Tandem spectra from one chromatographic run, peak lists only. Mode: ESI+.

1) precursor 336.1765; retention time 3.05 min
# high [above 50% of base peak]
89.058,133.085,188.100
# mid [15-50%]
80.053,87.043,124.076,141.092,143.116,147.051,151.068,155.098,166.085,173.077,177.100,182.079,210.118,299.185,315.158,317.174,321.697,329.185,336.177
# low [below 15%]
102.065,160.075,164.068,195.115,221.139,254.134

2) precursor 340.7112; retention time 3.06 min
# high [above 50% of base peak]
89.059,133.085
# mid [15-50%]
102.066,124.080,155.099,177.111
# low [below 15%]
80.054,87.043,90.061,107.070,111.071,120.078,131.069,134.087,142.090,146.092,156.099,164.104,168.107,175.096,178.115,199.126,221.137,239.149,243.146,265.165,283.177,309.188

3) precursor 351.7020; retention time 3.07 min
# high [above 50% of base peak]
89.058,133.085,144.076,166.088
# mid [15-50%]
177.111,188.103,210.115
# low [below 15%]
87.042,90.061,102.066,107.069,122.062,131.068,134.089,155.100,173.079,175.096,178.112,189.106,217.100,221.137,232.131,265.166,276.156,283.175,309.188,331.171,351.700

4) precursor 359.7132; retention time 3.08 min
# high [above 50% of base peak]
89.058,133.085
# mid [15-50%]
144.077,166.090,177.111,188.104,210.116,232.128,351.200
# low [below 15%]
87.042,107.067,173.078,175.096,189.044,207.051,217.104,218.099,221.140,233.069,240.114,251.078,254.137,277.096,283.173,321.118,337.169,351.702,352.205

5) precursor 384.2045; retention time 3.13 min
# high [above 50% of base peak]
384.205
# low [below 15%]
87.042,89.059,90.061,117.089,133.085,134.089,144.075,163.026,166.090,175.090,177.111,188.103,210.115,221.138,232.127,254.141,283.174,373.216,373.720,374.218,381.697,382.197

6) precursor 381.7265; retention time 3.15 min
# high [above 50% of base peak]
89.058,133.085,166.090,373.215
# mid [15-50%]
144.076,177.111,188.103,210.115,221.141
# low [below 15%]
87.044,102.067,103.038,151.062,175.092,178.117,189.047,195.091,232.129,233.067,240.111,251.080,254.139,276.155,359.179,362.225,373.716,374.216,380.201

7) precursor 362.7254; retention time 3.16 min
# high [above 50% of base peak]
89.059,133.086,177.111
# mid [15-50%]
80.053,102.068,124.080,155.098,221.139
# low [below 15%]
87.043,90.062,91.074,107.068,111.071,117.086,131.067,134.086,142.090,146.094,148.104,164.102,175.096,178.114,199.126,239.153,243.158,265.167,297.834,327.206

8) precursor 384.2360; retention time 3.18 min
# high [above 50% of base peak]
89.058,133.085,177.111
# mid [15-50%]
80.053,124.080,155.098,221.137
# low [below 15%]
87.042,90.063,102.067,107.068,111.071,117.088,131.070,134.088,142.090,146.093,164.105,168.105,175.096,178.115,186.117,199.126,239.146,243.152,265.163,283.175,309.189

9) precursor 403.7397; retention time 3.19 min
# high [above 50% of base peak]
89.059,133.085,395.226
# mid [15-50%]
144.077,166.090,177.111,188.103,210.116,221.137,232.128,384.239,395.726
# low [below 15%]
80.054,90.061,155.097,199.125,243.152,251.078,254.142,265.165,276.154,277.095,309.191,373.204,381.193,384.740,392.750,396.229

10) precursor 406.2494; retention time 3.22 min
# high [above 50% of base peak]
89.059,133.084,177.111
# mid [15-50%]
102.067,155.098,221.137
# low [below 15%]
80.054,87.042,90.062,124.080,131.069,134.089,142.092,146.092,164.104,166.088,168.107,175.096,178.114,188.102,199.125,243.153,265.163,283.172,309.191,327.198,395.227,404.219

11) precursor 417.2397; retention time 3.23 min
# high [above 50% of base peak]
89.058,133.085
# mid [15-50%]
144.076,155.098,166.089,177.112,188.100,221.139
# low [below 15%]
80.055,87.043,90.061,102.066,124.078,134.088,146.093,168.105,175.094,178.115,199.126,210.117,232.128,243.149,254.143,265.158,283.178,406.253,406.745,417.241

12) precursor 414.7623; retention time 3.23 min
# high [above 50% of base peak]
89.059,133.085,177.112
# mid [15-50%]
144.076,155.098,199.125,221.138,406.250,413.209
# low [below 15%]
80.053,87.043,102.067,124.078,131.068,134.088,146.092,166.088,168.111,186.118,188.103,200.131,210.115,232.130,243.150,254.138,265.166,353.215,406.752

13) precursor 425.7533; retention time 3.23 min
# high [above 50% of base peak]
89.059,133.085,166.090,177.110,417.239
# mid [15-50%]
144.076,188.103,210.116,221.137,232.129,417.745
# low [below 15%]
87.042,102.065,134.089,146.094,155.097,199.123,208.129,254.143,265.171,276.154,283.175,320.185,373.213,406.249,406.753,415.266,418.249

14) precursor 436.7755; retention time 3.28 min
# high [above 50% of base peak]
89.058,133.085
# mid [15-50%]
155.099,166.088,177.111,188.103,199.126,221.140,435.220
# low [below 15%]
80.054,87.043,90.061,102.067,107.069,111.073,124.081,134.089,144.076,146.092,178.115,210.114,222.141,243.150,265.163,283.175,309.190,331.173,428.258

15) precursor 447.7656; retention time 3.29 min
# high [above 50% of base peak]
89.059,133.085
# mid [15-50%]
144.077,166.089,177.111,188.102,210.115,221.138,232.126,254.144,276.156,428.259,439.255,439.755
# low [below 15%]
87.042,102.064,131.067,155.095,199.127,243.148,265.164,298.172,321.119,417.242,417.748,425.733,436.778,440.260

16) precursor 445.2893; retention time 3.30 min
# high [above 50% of base peak]
89.058,133.085
# mid [15-50%]
177.113,188.099,210.115,221.137,254.145,428.261,439.253,443.235,443.743
# low [below 15%]
87.041,103.037,144.078,155.100,166.091,199.125,232.129,240.114,243.147,276.159,425.738,428.764,436.775,437.265,439.757,442.709,445.285

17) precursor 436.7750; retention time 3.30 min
# high [above 50% of base peak]
89.058,133.084
# mid [15-50%]
155.098,177.111,188.101,199.125,221.138
# low [below 15%]
80.054,87.041,102.067,103.038,103.075,124.080,131.069,134.088,144.076,164.100,166.089,175.100,178.115,210.115,232.126,243.151,265.166,406.255,428.260,428.758,435.220

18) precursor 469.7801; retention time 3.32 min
# high [above 50% of base peak]
89.059,133.084,177.112,461.268
# mid [15-50%]
144.077,166.089,188.101,210.115,221.138,232.130,254.144,450.273,461.773
# low [below 15%]
90.062,117.093,134.087,146.093,199.127,243.150,251.084,265.167,276.156,298.172,298.671,417.745,450.775,458.793,459.286

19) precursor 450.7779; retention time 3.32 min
# high [above 50% of base peak]
89.059,133.085,177.111
# mid [15-50%]
124.079,155.098,199.125,221.136
# low [below 15%]
80.054,87.043,90.063,102.067,111.071,117.088,131.072,134.089,142.089,146.093,164.103,168.106,175.097,178.115,222.141,243.151,265.163,309.192,327.206,439.755,448.239

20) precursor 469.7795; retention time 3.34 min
# high [above 50% of base peak]
89.059,133.085,177.113,461.267
# mid [15-50%]
144.075,166.088,188.101,210.115,221.137,232.130,243.155,276.151,461.767
# low [below 15%]
87.043,102.066,155.093,175.096,189.046,199.123,254.139,265.159,298.674,439.256,450.286,458.786,459.289,462.271,462.775

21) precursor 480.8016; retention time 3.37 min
# high [above 50% of base peak]
89.058,133.085,177.112,479.247
# mid [15-50%]
144.077,166.088,188.101,199.124,210.117,221.139
# low [below 15%]
80.052,87.042,102.068,117.089,124.082,131.071,134.090,155.100,175.095,232.129,243.162,254.147,265.164,309.187,327.203,472.288,472.796,473.286

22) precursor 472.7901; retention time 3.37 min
# high [above 50% of base peak]
89.059,133.084,177.111
# mid [15-50%]
102.066,124.079,155.098,199.125,221.135
# low [below 15%]
80.053,87.042,107.069,117.093,131.070,134.088,142.091,146.092,166.090,168.109,175.097,178.115,188.101,210.122,222.139,243.151,265.165,371.231,461.775,471.235

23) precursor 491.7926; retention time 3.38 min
# high [above 50% of base peak]
89.058,133.084
# mid [15-50%]
166.088,177.111,188.103,210.115,221.139,232.130,483.278,483.780
# low [below 15%]
87.042,134.087,144.074,178.114,193.050,199.126,230.154,243.155,254.141,265.165,276.157,298.169,353.221,472.291,475.221,480.805,481.300,484.289

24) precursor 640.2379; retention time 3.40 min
# high [above 50% of base peak]
179.033,509.143
# mid [15-50%]
163.070,491.135,510.148
# low [below 15%]
131.050,133.086,137.057,147.044,153.052,162.065,164.074,171.079,251.068,257.082,271.097,272.104,283.094,301.104,337.069,349.069,363.122,445.127,461.126,463.143,473.120,479.137,511.147

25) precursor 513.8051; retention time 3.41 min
# high [above 50% of base peak]
89.058,133.085,177.111,505.294,505.795
# mid [15-50%]
166.090,188.103,210.116,221.135,232.130,276.154,502.816,503.311,513.802
# low [below 15%]
87.041,90.062,117.088,124.082,144.075,254.145,265.166,277.096,298.171,320.184,494.305,494.803,503.818,506.298

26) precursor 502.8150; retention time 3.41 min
# high [above 50% of base peak]
89.058,133.084,177.109,501.260
# mid [15-50%]
144.075,166.089,188.104,199.125,221.138,232.128
# low [below 15%]
80.054,87.040,90.063,124.078,131.066,134.088,155.098,175.098,178.115,210.116,243.152,254.145,265.166,309.193,450.264,472.289,494.300,502.812

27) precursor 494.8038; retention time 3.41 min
# high [above 50% of base peak]
89.058,133.085,177.111
# mid [15-50%]
80.054,124.079,155.098,199.125,221.137
# low [below 15%]
87.043,90.061,102.066,103.035,111.071,117.089,131.069,134.088,146.093,164.103,175.092,178.115,188.099,190.117,219.120,222.138,239.148,243.150,265.164,483.281

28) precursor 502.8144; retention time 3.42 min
# high [above 50% of base peak]
89.058,133.085,177.112
# mid [15-50%]
144.077,155.098,166.089,188.103,199.125,221.138,243.152,501.264
# low [below 15%]
80.053,87.043,90.062,131.066,134.088,164.104,175.094,178.112,210.117,222.140,232.129,254.142,265.165,283.173,494.306,494.799,502.813

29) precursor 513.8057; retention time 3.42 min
# high [above 50% of base peak]
89.059,133.084,177.112,494.294,505.293,505.795
# mid [15-50%]
144.075,166.087,188.103,210.114,221.139,232.129,254.141,276.158,396.323,502.814,503.311
# low [below 15%]
87.042,90.061,134.089,199.126,283.174,298.166,414.334,494.806,495.302,507.288,512.172

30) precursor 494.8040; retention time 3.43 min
# high [above 50% of base peak]
89.059,133.085,177.112
# mid [15-50%]
80.054,102.066,146.092,155.098,199.125,221.139
# low [below 15%]
87.043,90.061,103.040,103.070,111.072,124.081,131.068,132.074,134.087,175.096,176.848,178.117,186.115,219.130,243.147,265.159,283.174,309.192,396.292

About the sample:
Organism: Homo sapiens
MS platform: maXis impact HD
Study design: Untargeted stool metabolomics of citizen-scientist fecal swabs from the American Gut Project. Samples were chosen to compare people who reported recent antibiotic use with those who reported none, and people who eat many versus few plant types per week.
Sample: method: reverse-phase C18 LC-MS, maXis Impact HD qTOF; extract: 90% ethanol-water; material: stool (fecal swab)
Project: American Gut Phase 1 - Metabolomics
